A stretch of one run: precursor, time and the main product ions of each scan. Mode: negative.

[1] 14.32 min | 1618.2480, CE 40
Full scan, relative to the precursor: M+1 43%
255.2334 <4>; 267.1240 <8>; 272.9786 <5>; 281.2480 <4>; 331.2617 <4>; 412.3072 <5>; 648.0837 <9>; 743.6086 <17>; 744.5420 <6>; 744.6093 <22>; 745.5555 <11>; 769.6247 <85>; 770.1619 <4>; 770.5727 <7>; 770.6225 <100>; 771.6221 <11>; 772.5914 <22>; 773.5887 <25>; 779.5794 <5>; 797.5660 <4>; 799.5994 <5>; 803.6277 <10>; 804.5855 <6>; 828.5529 <8>; 829.6475 <18>; 830.1635 <4>; 830.5839 <4>; 830.6475 <29>; 832.6093 <26>; 859.6163 <4>; 872.6553 <5>; 873.6224 <5>; 1280.8967 <5>; 1424.6382 <4>; 1452.3976 <12>; 1558.2128 <4>

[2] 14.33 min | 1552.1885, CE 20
104.0028 <6>; 255.2289 <13>; 376.9917 <12>; 417.0097 <3>; 571.6080 <6>; 609.4514 <9>; 704.5587 <43>; 705.0349 <4>; 748.8148 <14>; 755.5634 <11>; 763.5167 <12>; 763.5699 <5>; 764.5789 <58>; 772.5761 <29>; 779.5792 <8>; 780.5929 <8>; 789.4919 <6>; 789.5408 <7>; 790.5842 <16>; 792.2245 <6>; 804.5936 <10>; 804.6426 <20>; 806.6000 <8>; 830.6631 <5>; 832.6046 <100>; 833.5214 <4>; 833.6172 <36>; 833.7826 <10>; 979.0788 <6>; 1039.0060 <4>; 1244.6909 <17>; 1336.0784 <6>; 1492.1553 <16>; 1493.1461 <6>; 1538.5291 <23>; 1552.1982 <61>

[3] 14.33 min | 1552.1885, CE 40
281.2422 <5>; 331.2616 <12>; 597.9708 <5>; 673.4744 <6>; 704.5590 <100>; 705.5638 <23>; 706.5054 <6>; 740.5590 <8>; 744.5520 <15>; 744.6060 <5>; 745.6223 <18>; 746.5621 <15>; 747.3697 <6>; 747.5049 <21>; 747.5720 <22>; 754.0238 <6>; 754.5726 <10>; 764.5801 <25>; 772.4724 <10>; 772.5477 <8>; 772.5868 <59>; 773.0206 <5>; 773.5266 <14>; 773.5916 <12>; 779.5769 <11>; 789.5327 <5>; 792.5504 <7>; 792.7350 <5>; 796.5839 <9>; 806.5886 <16>; 818.7488 <6>; 832.6048 <42>; 842.9651 <5>; 900.0631 <10>; 900.1463 <6>; 1322.9351 <9>

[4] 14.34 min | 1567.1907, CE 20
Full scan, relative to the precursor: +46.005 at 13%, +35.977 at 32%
159.7406 <2>; 162.5177 <2>; 284.2535 <9>; 293.9649 <1>; 297.0555 <2>; 303.4466 <2>; 332.2621 <7>; 464.3137 <2>; 537.0510 <1>; 540.2550 <3>; 715.6919 <3>; 752.5638 <11>; 753.5633 <4>; 754.5728 <6>; 770.6174 <4>; 778.5250 <7>; 778.5761 <44>; 779.5898 <22>; 780.5884 <2>; 781.1713 <2>; 804.0562 <3>; 804.6272 <3>; 811.5258 <4>; 820.5162 <5>; 832.6033 <6>; 832.7487 <3>; 833.6130 <2>; 833.7322 <3>; 1349.6324 <1>; 1362.6160 <7>; 1423.0282 <4>; 1429.0685 <2>; 1465.0667 <3>; 1483.0835 <2>; 1490.4536 <4>; 1567.1805 <100>

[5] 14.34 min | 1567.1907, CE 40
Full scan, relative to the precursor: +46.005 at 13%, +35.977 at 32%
253.2207 <3>; 269.2407 <15>; 281.2458 <9>; 331.2621 <16>; 333.2730 <10>; 359.3004 <10>; 446.3007 <8>; 498.7938 <5>; 534.9915 <9>; 718.5699 <4>; 744.6080 <4>; 745.0529 <5>; 745.5574 <5>; 745.7378 <3>; 752.5576 <10>; 753.0643 <3>; 753.5630 <10>; 755.5682 <3>; 756.4407 <4>; 770.5832 <5>; 771.2908 <4>; 772.5903 <12>; 773.5235 <4>; 773.5789 <10>; 778.5741 <92>; 779.4957 <3>; 779.5823 <100>; 779.6629 <4>; 780.5902 <19>; 780.9967 <3>; 814.5399 <5>; 832.5983 <7>; 1223.0861 <6>; 1486.9548 <3>

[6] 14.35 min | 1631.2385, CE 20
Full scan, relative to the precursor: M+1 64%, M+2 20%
237.3826 <5>; 240.9900 <18>; 262.0713 <4>; 307.0909 <14>; 310.7823 <6>; 385.3734 <9>; 454.1354 <4>; 632.8820 <7>; 750.0424 <8>; 757.5920 <18>; 772.5859 <23>; 782.6069 <9>; 783.6167 <33>; 784.4139 <7>; 784.5675 <6>; 806.6336 <11>; 815.7038 <5>; 816.6260 <9>; 817.6121 <15>; 823.9377 <5>; 832.6119 <90>; 833.6072 <49>; 842.1279 <5>; 842.6295 <24>; 843.6238 <15>; 846.3077 <8>; 858.6175 <38>; 859.6363 <13>; 860.0951 <19>; 875.6024 <25>; 1409.3126 <5>; 1571.2029 <15>; 1572.0656 <12>; 1572.2061 <8>; 1611.1226 <5>; 1631.2345 <100>

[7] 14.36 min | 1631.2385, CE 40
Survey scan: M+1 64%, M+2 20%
121.0960 <18>; 164.2111 <3>; 171.8317 <24>; 209.8517 <5>; 307.2631 <8>; 333.2705 <6>; 492.3411 <6>; 497.5449 <4>; 661.5661 <7>; 756.5924 <14>; 757.6107 <13>; 772.5842 <100>; 773.5864 <52>; 774.5830 <11>; 778.5693 <4>; 782.6091 <40>; 783.6047 <29>; 797.6342 <14>; 798.5999 <12>; 799.5974 <13>; 816.5982 <21>; 820.5338 <11>; 831.6254 <4>; 832.6031 <37>; 833.6072 <26>; 841.8531 <4>; 842.6107 <7>; 843.0887 <7>; 843.6282 <52>; 844.6430 <4>; 858.6201 <36>; 859.6204 <10>; 881.4994 <3>; 897.8217 <4>; 1571.2239 <6>; 1584.9584 <6>

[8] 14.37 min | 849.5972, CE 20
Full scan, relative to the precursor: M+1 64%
187.2102 <14>; 240.7892 <7>; 282.0304 <4>; 292.9883 <22>; 334.8948 <9>; 335.9424 <13>; 338.9889 <40>; 339.0251 <4>; 393.1879 <30>; 421.3728 <7>; 439.8795 <22>; 507.0048 <23>; 513.1282 <4>; 554.5788 <4>; 558.9922 <31>; 581.0244 <20>; 632.4954 <8>; 643.0057 <19>; 672.7254 <4>; 693.6838 <6>; 712.1894 <7>; 747.0350 <20>; 751.0589 <12>; 769.0566 <9>; 772.5836 <80>; 781.6084 <12>; 789.4137 <9>; 791.6819 <16>; 799.5888 <15>; 800.5894 <21>; 803.6777 <14>; 806.0481 <18>; 820.8922 <4>; 831.0339 <25>; 831.7372 <24>; 849.5906 <100>

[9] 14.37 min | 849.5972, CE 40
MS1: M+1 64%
116.0566 <5>; 154.8885 <7>; 281.2459 <30>; 297.2775 <10>; 308.1958 <41>; 309.6616 <10>; 323.2896 <41>; 331.2676 <13>; 333.2771 <22>; 339.2884 <40>; 371.8363 <8>; 407.9718 <13>; 420.0121 <76>; 424.9848 <24>; 474.9777 <20>; 479.8145 <6>; 505.5410 <14>; 518.9964 <17>; 547.0401 <14>; 605.5870 <38>; 644.6285 <18>; 644.6733 <22>; 646.1835 <7>; 654.7559 <100>; 659.6689 <9>; 676.6689 <13>; 747.7785 <7>; 758.2347 <7>; 759.6709 <22>; 775.7393 <23>; 786.7687 <20>; 791.7490 <87>; 802.1341 <6>; 813.7686 <27>; 819.7233 <12>; 832.5891 <6>

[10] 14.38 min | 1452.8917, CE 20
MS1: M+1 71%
148.0936 <1>; 290.0832 <4>; 441.2251 <1>; 467.9174 <1>; 480.0043 <2>; 496.9788 <1>; 503.3941 <1>; 665.5128 <1>; 707.6884 <3>; 719.6820 <3>; 742.3502 <1>; 745.5364 <1>; 773.5173 <3>; 774.5843 <2>; 790.5945 <3>; 796.5148 <2>; 832.5975 <8>; 849.5777 <1>; 858.6475 <2>; 882.7385 <1>; 959.1644 <2>; 959.5834 <1>; 997.6369 <4>; 1042.9901 <3>; 1162.9675 <1>; 1205.6462 <1>; 1264.4985 <1>; 1304.9849 <1>; 1319.4556 <1>; 1345.0194 <2>; 1354.6567 <1>; 1354.8442 <1>; 1388.9476 <2>; 1424.1654 <1>; 1449.1372 <1>; 1452.8932 <100>

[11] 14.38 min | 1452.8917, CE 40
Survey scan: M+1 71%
156.0986 <2>; 266.8034 <1>; 272.0765 <6>; 290.0890 <7>; 355.8812 <7>; 377.2488 <10>; 411.4338 <2>; 457.1071 <1>; 508.3192 <3>; 532.0632 <3>; 543.0393 <4>; 616.0284 <4>; 645.0781 <5>; 664.6216 <3>; 686.6921 <3>; 704.9257 <2>; 710.9095 <1>; 772.5888 <8>; 818.3342 <1>; 832.5792 <3>; 850.6729 <2>; 958.7000 <2>; 1017.1229 <2>; 1032.3491 <1>; 1086.9520 <3>; 1087.9484 <1>; 1129.0039 <1>; 1161.0856 <1>; 1161.8101 <5>; 1195.0944 <2>; 1233.0194 <3>; 1254.8252 <1>; 1369.1816 <3>; 1408.8888 <3>; 1438.8586 <2>; 1452.8931 <100>

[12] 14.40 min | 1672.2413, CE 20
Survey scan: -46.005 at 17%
132.6245 <21>; 205.3971 <14>; 226.1676 <4>; 293.6729 <3>; 367.5913 <3>; 772.5769 <6>; 797.6393 <4>; 798.5977 <25>; 801.5639 <9>; 824.6083 <12>; 832.6080 <41>; 856.6541 <27>; 858.6228 <100>; 858.8713 <5>; 859.6000 <3>; 859.7592 <6>; 861.6083 <6>; 883.6132 <15>; 884.3466 <5>; 884.6364 <28>; 887.2967 <4>; 915.6866 <11>; 982.7039 <7>; 1107.7217 <7>; 1123.2988 <4>; 1220.3462 <3>; 1266.8857 <4>; 1321.0548 <5>; 1340.0413 <6>; 1523.1910 <8>; 1612.2338 <13>; 1613.2305 <5>; 1652.1730 <7>; 1653.1022 <4>; 1667.0714 <6>; 1672.2446 <61>

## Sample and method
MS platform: Agilent 6560 Ion Mobility
Preparation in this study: Cell lysis, methanol protein precipitation, MTBE liquid-liquid extraction with SPLASH LIPIDOMIX; hydrophobic phase analysed by reversed-phase LC-MS (Hypersil GOLD aQ) on Agilent 6560 ion mobility, negative mode.
Run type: pooled QC
Method: negative mode, DDA, reversed phase lipidomics
Sample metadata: chromatography: Reversed phase; Thermo Hypersil GOLD aQ (100 x 2.1mm,1.9um); material: Kidney
Data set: Hypertonic stress promotes intracellular lipid accumulation via glutamine anaplerosis
